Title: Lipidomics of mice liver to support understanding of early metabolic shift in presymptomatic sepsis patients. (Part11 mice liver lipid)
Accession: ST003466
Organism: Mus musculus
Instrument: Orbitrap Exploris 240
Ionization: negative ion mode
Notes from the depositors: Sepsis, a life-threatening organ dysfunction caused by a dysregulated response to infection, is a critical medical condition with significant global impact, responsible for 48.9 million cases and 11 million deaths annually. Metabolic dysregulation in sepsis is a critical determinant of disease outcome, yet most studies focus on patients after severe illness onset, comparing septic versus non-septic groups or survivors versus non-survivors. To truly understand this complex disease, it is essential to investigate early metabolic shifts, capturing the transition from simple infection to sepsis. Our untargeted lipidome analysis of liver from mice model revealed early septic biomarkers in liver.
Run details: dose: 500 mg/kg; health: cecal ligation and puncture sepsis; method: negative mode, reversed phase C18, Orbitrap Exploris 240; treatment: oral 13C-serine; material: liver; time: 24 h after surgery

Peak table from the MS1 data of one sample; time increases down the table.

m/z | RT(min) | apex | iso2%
992.571 | 9.02 | 2.7e5 | 47
727.108 | 9.02 | 2.0e5 | 54
1206.495 | 9.02 | 1.9e5 | 38
938.551 | 9.02 | 1.8e5 | -
788.580 | 9.02 | 1.7e5 | -
1004.538 | 9.02 | 1.6e5 | 48
203.074 | 9.02 | 1.4e5 | -
1041.572 | 9.02 | 1.2e5 | -
1025.161 | 9.02 | 1.2e5 | -
1028.521 | 9.02 | 1.2e5 | -
909.206 | 9.02 | 1.0e5 | -
1094.517 | 9.02 | 9.6e4 | -
1061.562 | 9.02 | 8.9e4 | -
1146.531 | 9.02 | 7.2e4 | -
417.207 | 9.02 | 6.8e4 | -
1128.547 | 9.02 | 5.9e4 | -
1016.574 | 9.03 | 1.5e5 | -
1024.523 | 9.03 | 1.2e5 | -
1014.505 | 9.03 | 1.2e5 | -
908.209 | 9.03 | 1.1e5 | -
883.607 | 9.03 | 1.0e5 | -
1140.513 | 9.03 | 9.8e4 | -
1068.511 | 9.03 | 8.6e4 | -
1176.540 | 9.03 | 7.4e4 | -
988.510 | 9.03 | 7.1e4 | -
1122.529 | 9.03 | 6.7e4 | -
1030.538 | 9.04 | 1.7e5 | -
1027.162 | 9.04 | 1.1e5 | -
507.293 | 9.04 | 9.2e4 | -
952.528 | 9.04 | 7.7e4 | -
953.121 | 9.04 | 5.9e4 | -
1161.505 | 9.05 | 7.4e4 | -
1062.563 | 9.05 | 7.3e4 | -
1156.488 | 9.05 | 6.3e4 | -
1040.567 | 9.06 | 1.5e5 | -
1150.473 | 9.06 | 7.0e4 | -
820.511 | 9.07 | 1.4e5 | -
347.020 | 9.07 | 7.6e4 | -
1228.486 | 9.07 | 6.6e4 | -
543.224 | 9.08 | 7.8e4 | -
495.244 | 9.08 | 7.7e4 | -
882.481 | 9.08 | 6.5e4 | -
318.023 | 9.10 | 9.7e4 | -
972.596 | 9.10 | 7.7e4 | -
846.547 | 9.11 | 3.2e5 | 12
836.520 | 9.11 | 6.1e4 | -
766.539 | 9.12 | 2.2e5 | 54
908.517 | 9.12 | 1.7e5 | -
976.505 | 9.12 | 1.2e5 | -
565.281 | 9.12 | 1.1e5 | -
914.534 | 9.12 | 9.7e4 | -
342.051 | 9.13 | 6.8e4 | -
788.523 | 9.13 | 5.7e4 | -
816.517 | 9.14 | 6.5e4 | -
838.558 | 9.15 | 1.1e5 | -
378.918 | 9.17 | 1.3e5 | -
494.106 | 9.17 | 9.0e4 | 37
220.814 | 9.17 | 6.0e4 | -
576.863 | 9.20 | 7.3e4 | -
257.819 | 9.21 | 1.2e5 | -
434.872 | 9.21 | 1.1e5 | -
440.889 | 9.22 | 2.1e5 | -
502.859 | 9.22 | 1.1e5 | -
638.834 | 9.22 | 7.6e4 | -
446.905 | 9.22 | 5.7e4 | -
570.846 | 9.23 | 1.1e5 | -
321.904 | 9.23 | 7.7e4 | -
294.885 | 9.24 | 1.0e5 | -
226.966 | 9.24 | 7.0e4 | -
310.931 | 9.25 | 1.7e5 | -
255.822 | 9.25 | 1.3e5 | -
430.860 | 9.25 | 5.8e4 | -
221.842 | 9.26 | 3.2e5 | -
207.837 | 9.26 | 2.5e5 | -
205.840 | 9.26 | 2.4e5 | -
303.939 | 9.26 | 6.9e4 | -
299.866 | 9.27 | 6.0e4 | -
232.915 | 9.28 | 6.3e4 | -
508.876 | 9.29 | 1.3e5 | -
790.539 | 9.31 | 3.2e5 | 20
774.544 | 9.32 | 8.3e4 | -
212.911 | 9.32 | 8.2e4 | -
254.957 | 9.34 | 1.6e5 | -
698.513 | 9.35 | 1.5e5 | -
492.109 | 9.35 | 1.1e5 | -
1063.488 | 9.37 | 8.4e4 | -
1082.472 | 9.38 | 6.1e4 | -
1128.470 | 9.38 | 5.9e4 | -
313.054 | 9.39 | 1.0e5 | -
535.288 | 9.39 | 7.2e4 | -
203.978 | 9.39 | 6.9e4 | -
744.555 | 9.39 | 6.8e4 | -
1071.512 | 9.40 | 1.5e5 | -
864.535 | 9.40 | 1.3e5 | -
940.490 | 9.40 | 1.1e5 | -
920.559 | 9.40 | 8.3e4 | -
931.525 | 9.40 | 8.1e4 | -
947.509 | 9.40 | 7.9e4 | -
699.516 | 9.40 | 6.8e4 | -
862.534 | 9.41 | 3.3e5 | -
252.997 | 9.41 | 2.9e5 | -
924.510 | 9.41 | 2.2e5 | -
822.569 | 9.41 | 1.4e5 | -
1138.498 | 9.41 | 1.3e5 | -
797.549 | 9.41 | 1.2e5 | -
1133.483 | 9.41 | 1.1e5 | -
1200.468 | 9.41 | 1.1e5 | -
1087.128 | 9.41 | 9.6e4 | 38
1034.538 | 9.41 | 7.7e4 | -
914.493 | 9.41 | 7.4e4 | -
1154.469 | 9.41 | 6.5e4 | -
1116.501 | 9.41 | 5.7e4 | -
825.472 | 9.41 | 5.6e4 | -
1065.495 | 9.42 | 1.2e5 | -
222.985 | 9.42 | 9.7e4 | -
1086.482 | 9.42 | 8.2e4 | 60
951.519 | 9.42 | 7.7e4 | -
954.505 | 9.42 | 7.0e4 | -
888.536 | 9.44 | 2.4e5 | -
956.523 | 9.44 | 1.8e5 | 26
992.494 | 9.44 | 1.8e5 | -
1060.482 | 9.44 | 1.3e5 | 46
946.504 | 9.44 | 1.1e5 | -
950.508 | 9.44 | 7.5e4 | -
1085.128 | 9.44 | 7.5e4 | -
1048.513 | 9.44 | 7.4e4 | -
1148.452 | 9.44 | 6.8e4 | -
1194.450 | 9.44 | 6.6e4 | 71
817.554 | 9.44 | 6.4e4 | -
1123.454 | 9.44 | 6.1e4 | -
1190.438 | 9.44 | 6.0e4 | -
865.536 | 9.44 | 5.8e4 | -
1070.508 | 9.45 | 3.1e5 | -
821.565 | 9.45 | 2.8e5 | -
1132.479 | 9.45 | 2.3e5 | -
863.537 | 9.45 | 1.7e5 | -
1018.494 | 9.45 | 1.2e5 | 61
728.108 | 9.45 | 9.6e4 | -
1008.474 | 9.45 | 9.1e4 | -
1076.461 | 9.45 | 8.1e4 | -
1139.500 | 9.45 | 7.8e4 | -
941.495 | 9.45 | 6.9e4 | -
1155.478 | 9.45 | 6.6e4 | -
987.546 | 9.45 | 6.4e4 | -
1262.435 | 9.45 | 5.7e4 | -
878.509 | 9.45 | 5.6e4 | -
930.520 | 9.46 | 1.4e5 | -
1024.511 | 9.46 | 7.4e4 | -
842.590 | 9.46 | 7.0e4 | -
918.555 | 9.47 | 2.1e5 | -
907.207 | 9.47 | 1.2e5 | 73
983.136 | 9.47 | 7.5e4 | -
932.521 | 9.47 | 7.2e4 | -
366.911 | 9.47 | 5.8e4 | -
1064.491 | 9.48 | 2.2e5 | -
257.955 | 9.48 | 9.1e4 | -
729.106 | 9.48 | 7.2e4 | -
297.003 | 9.48 | 6.9e4 | -
225.002 | 9.48 | 6.9e4 | -
204.957 | 9.48 | 5.9e4 | -
979.170 | 9.48 | 5.6e4 | -
817.157 | 9.49 | 3.2e5 | -
727.108 | 9.49 | 1.3e5 | -
820.156 | 9.49 | 1.2e5 | -
966.551 | 9.49 | 1.1e5 | -
258.952 | 9.49 | 7.1e4 | -
972.106 | 9.50 | 1.4e5 | -
970.108 | 9.50 | 1.1e5 | -
943.183 | 9.50 | 9.9e4 | 108
1014.491 | 9.50 | 6.0e4 | -
921.150 | 9.50 | 5.6e4 | -
1022.200 | 9.51 | 1.2e5 | 63
977.170 | 9.51 | 7.1e4 | -
818.566 | 9.51 | 6.1e4 | -
933.215 | 9.51 | 5.9e4 | 82
372.901 | 9.52 | 1.7e5 | -
1021.199 | 9.52 | 1.1e5 | -
750.543 | 9.52 | 5.7e4 | -
971.109 | 9.53 | 7.7e4 | -
215.868 | 9.55 | 3.5e5 | -
235.926 | 9.55 | 3.0e5 | -
207.837 | 9.55 | 2.6e5 | -
239.949 | 9.55 | 2.6e5 | -
217.865 | 9.55 | 2.3e5 | -
229.921 | 9.55 | 2.2e5 | -
225.897 | 9.55 | 2.2e5 | -
261.892 | 9.55 | 1.9e5 | -
980.134 | 9.55 | 1.3e5 | 99
231.917 | 9.55 | 1.3e5 | -
313.968 | 9.55 | 1.1e5 | -
209.834 | 9.55 | 1.1e5 | -
274.960 | 9.55 | 1.0e5 | -
973.107 | 9.55 | 8.9e4 | -
1006.125 | 9.55 | 8.9e4 | -
227.894 | 9.55 | 8.3e4 | -
241.946 | 9.55 | 8.1e4 | -
361.889 | 9.55 | 7.9e4 | -
365.884 | 9.55 | 7.2e4 | -
522.195 | 9.55 | 6.4e4 | -
246.965 | 9.55 | 6.4e4 | -
218.817 | 9.55 | 5.8e4 | -
221.889 | 9.55 | 5.8e4 | -
223.840 | 9.55 | 5.7e4 | -
297.869 | 9.55 | 5.6e4 | -
257.819 | 9.56 | 8.9e4 | -
460.104 | 9.56 | 6.9e4 | -
672.401 | 9.59 | 2.7e5 | -
697.346 | 9.59 | 6.9e4 | -
608.507 | 9.60 | 1.4e5 | -
465.247 | 9.60 | 1.3e5 | -
674.399 | 9.60 | 1.0e5 | -
1027.160 | 9.60 | 6.5e4 | -
766.538 | 9.61 | 1.8e5 | -
1057.475 | 9.61 | 1.1e5 | -
203.074 | 9.61 | 1.1e5 | -
788.544 | 9.61 | 9.8e4 | -
676.520 | 9.62 | 9.6e4 | -
943.494 | 9.62 | 8.3e4 | -
1052.465 | 9.62 | 5.9e4 | -
495.220 | 9.62 | 5.7e4 | -
1053.539 | 9.63 | 3.1e5 | -
696.487 | 9.63 | 1.8e5 | -
1120.523 | 9.63 | 1.7e5 | -
621.521 | 9.63 | 1.5e5 | -
1058.554 | 9.63 | 1.2e5 | -
1250.481 | 9.63 | 7.2e4 | -
1069.519 | 9.63 | 6.7e4 | -
651.465 | 9.63 | 6.1e4 | -
362.874 | 9.63 | 6.0e4 | -
1186.428 | 9.63 | 5.9e4 | -
536.504 | 9.64 | 2.3e5 | -
974.521 | 9.64 | 2.0e5 | -
1328.050 | 9.64 | 1.3e5 | -
911.485 | 9.64 | 1.2e5 | -
1115.510 | 9.64 | 1.2e5 | -
925.588 | 9.64 | 1.1e5 | -
624.478 | 9.64 | 1.1e5 | -
972.509 | 9.64 | 1.0e5 | -
980.536 | 9.64 | 9.7e4 | -
1098.529 | 9.64 | 6.5e4 | -
871.581 | 9.65 | 2.7e5 | -
907.558 | 9.65 | 2.0e5 | -
889.509 | 9.65 | 1.6e5 | -
913.553 | 9.65 | 1.5e5 | 56
1042.511 | 9.65 | 1.1e5 | -
1001.534 | 9.65 | 8.8e4 | -
853.535 | 9.65 | 8.6e4 | -
991.507 | 9.65 | 7.3e4 | -
1062.491 | 9.65 | 6.8e4 | -
1026.162 | 9.65 | 6.6e4 | -
714.515 | 9.65 | 5.8e4 | -
673.397 | 9.66 | 2.2e5 | -
904.520 | 9.66 | 2.0e5 | -
968.571 | 9.66 | 1.9e5 | 48
201.071 | 9.66 | 1.5e5 | -
697.490 | 9.66 | 1.4e5 | -
1054.542 | 9.66 | 1.2e5 | -
1183.498 | 9.66 | 7.9e4 | -
344.135 | 9.66 | 7.2e4 | -
982.536 | 9.66 | 6.6e4 | -
851.500 | 9.66 | 6.2e4 | -
867.567 | 9.66 | 6.0e4 | -
203.087 | 9.68 | 2.5e5 | -
1114.507 | 9.68 | 1.8e5 | -
1006.538 | 9.68 | 1.4e5 | -
935.464 | 9.68 | 1.3e5 | -
1329.053 | 9.68 | 1.3e5 | -
1049.454 | 9.68 | 9.2e4 | -
1004.457 | 9.68 | 9.1e4 | -
855.702 | 9.68 | 8.8e4 | -
449.312 | 9.68 | 8.5e4 | -
1113.506 | 9.68 | 7.5e4 | -
938.552 | 9.69 | 2.3e5 | -
847.565 | 9.69 | 1.5e5 | -
1087.127 | 9.69 | 1.5e5 | -
1059.564 | 9.69 | 1.1e5 | -
1085.129 | 9.69 | 1.1e5 | -
972.455 | 9.69 | 6.2e4 | -
977.470 | 9.69 | 6.1e4 | -
1050.455 | 9.70 | 2.1e5 | -
978.461 | 9.70 | 1.0e5 | -
713.512 | 9.70 | 1.0e5 | -
1045.518 | 9.70 | 8.4e4 | -
461.116 | 9.70 | 8.2e4 | -
227.493 | 9.70 | 7.3e4 | -
912.469 | 9.70 | 6.8e4 | -
743.139 | 9.70 | 6.6e4 | -
999.524 | 9.70 | 6.1e4 | -
939.473 | 9.70 | 5.6e4 | -
888.504 | 9.71 | 3.1e5 | -
875.509 | 9.71 | 2.0e5 | -
994.501 | 9.71 | 1.6e5 | -
1016.567 | 9.71 | 1.5e5 | -
872.583 | 9.71 | 1.4e5 | -
492.362 | 9.71 | 1.3e5 | -
942.486 | 9.71 | 1.1e5 | -
830.540 | 9.71 | 6.3e4 | -
202.073 | 9.71 | 6.1e4 | -
952.513 | 9.72 | 2.3e5 | 26
874.500 | 9.72 | 2.2e5 | -
854.483 | 9.72 | 1.6e5 | -
203.082 | 9.72 | 1.4e5 | -
421.226 | 9.72 | 1.3e5 | -
791.447 | 9.72 | 1.1e5 | -
1068.511 | 9.72 | 9.6e4 | -
1086.129 | 9.72 | 9.0e4 | -
1000.523 | 9.72 | 7.0e4 | -
1059.493 | 9.72 | 6.9e4 | -
1088.128 | 9.72 | 6.2e4 | -
996.516 | 9.73 | 1.1e5 | -
1007.545 | 9.73 | 9.0e4 | -
522.195 | 9.73 | 7.1e4 | -
1034.479 | 9.73 | 7.0e4 | -
1006.466 | 9.73 | 6.8e4 | -
987.559 | 9.73 | 6.5e4 | -
893.156 | 9.73 | 5.8e4 | -
491.359 | 9.74 | 2.9e5 | -
912.549 | 9.74 | 2.2e5 | -
806.104 | 9.74 | 1.8e5 | -
988.568 | 9.74 | 1.1e5 | -
938.473 | 9.74 | 9.3e4 | -
916.485 | 9.74 | 7.6e4 | -
1182.494 | 9.75 | 1.3e5 | -
1186.429 | 9.75 | 7.4e4 | -
848.498 | 9.76 | 2.3e5 | 53
861.535 | 9.76 | 1.1e5 | -
975.526 | 9.76 | 8.4e4 | -
1036.559 | 9.76 | 7.4e4 | -
593.122 | 9.76 | 7.2e4 | -
894.156 | 9.76 | 6.5e4 | -
1027.161 | 9.76 | 5.8e4 | -
1056.471 | 9.77 | 1.9e5 | -
1118.442 | 9.77 | 1.5e5 | 28
910.480 | 9.77 | 1.5e5 | -
1136.498 | 9.77 | 8.3e4 | -
700.528 | 9.77 | 8.0e4 | -
1072.446 | 9.77 | 6.9e4 | -
1046.447 | 9.77 | 6.7e4 | -
1124.459 | 9.77 | 6.1e4 | -
1005.466 | 9.77 | 5.6e4 | -
1121.528 | 9.78 | 1.5e5 | -
1058.485 | 9.78 | 1.0e5 | -
495.244 | 9.78 | 7.7e4 | -
299.919 | 9.78 | 6.7e4 | -
994.438 | 9.78 | 6.5e4 | -
258.952 | 9.78 | 6.4e4 | -
1035.482 | 9.78 | 6.0e4 | -
807.102 | 9.80 | 9.1e4 | -
257.955 | 9.80 | 6.8e4 | -
997.522 | 9.80 | 6.5e4 | -
1188.511 | 9.80 | 5.9e4 | -
503.140 | 9.81 | 6.0e4 | -
1078.551 | 9.82 | 5.7e4 | -
366.911 | 9.82 | 5.7e4 | -
948.594 | 9.83 | 1.7e5 | -
775.549 | 9.83 | 1.6e5 | 18
1010.565 | 9.83 | 9.0e4 | -
223.840 | 9.83 | 7.0e4 | -
963.119 | 9.83 | 6.8e4 | 65
502.137 | 9.84 | 1.7e5 | -
492.109 | 9.84 | 9.7e4 | -
246.965 | 9.84 | 5.8e4 | -
1250.482 | 9.84 | 5.6e4 | -
946.513 | 9.85 | 5.8e4 | -
254.957 | 9.86 | 1.6e5 | -
288.936 | 9.87 | 2.2e5 | -
508.876 | 9.87 | 1.1e5 | -
274.960 | 9.87 | 7.9e4 | -
372.901 | 9.88 | 1.6e5 | -
294.885 | 9.88 | 1.1e5 | -
494.106 | 9.88 | 1.0e5 | -
321.904 | 9.88 | 7.9e4 | -
205.840 | 9.89 | 2.5e5 | -
212.911 | 9.89 | 8.3e4 | -
218.817 | 9.89 | 7.5e4 | -
226.966 | 9.89 | 7.0e4 | -
242.898 | 9.89 | 6.2e4 | -
303.939 | 9.91 | 8.3e4 | -
576.863 | 9.91 | 7.1e4 | -
299.866 | 9.91 | 5.8e4 | -
440.889 | 9.92 | 2.2e5 | -
310.931 | 9.92 | 1.7e5 | -
502.859 | 9.92 | 1.3e5 | -
570.846 | 9.92 | 1.0e5 | -
638.833 | 9.92 | 7.3e4 | -
221.842 | 9.93 | 3.1e5 | -
207.837 | 9.94 | 2.8e5 | -
257.819 | 9.94 | 1.5e5 | -
229.920 | 9.94 | 1.4e5 | -
217.866 | 9.94 | 1.4e5 | -
255.822 | 9.94 | 1.3e5 | -
209.834 | 9.94 | 1.0e5 | -
220.814 | 9.94 | 8.0e4 | -
219.892 | 9.94 | 6.9e4 | -
228.846 | 9.94 | 6.5e4 | -
259.816 | 9.94 | 5.9e4 | -
378.918 | 9.95 | 1.3e5 | -
248.900 | 9.96 | 1.0e5 | -
892.606 | 9.97 | 1.1e5 | -
221.889 | 9.97 | 5.7e4 | -
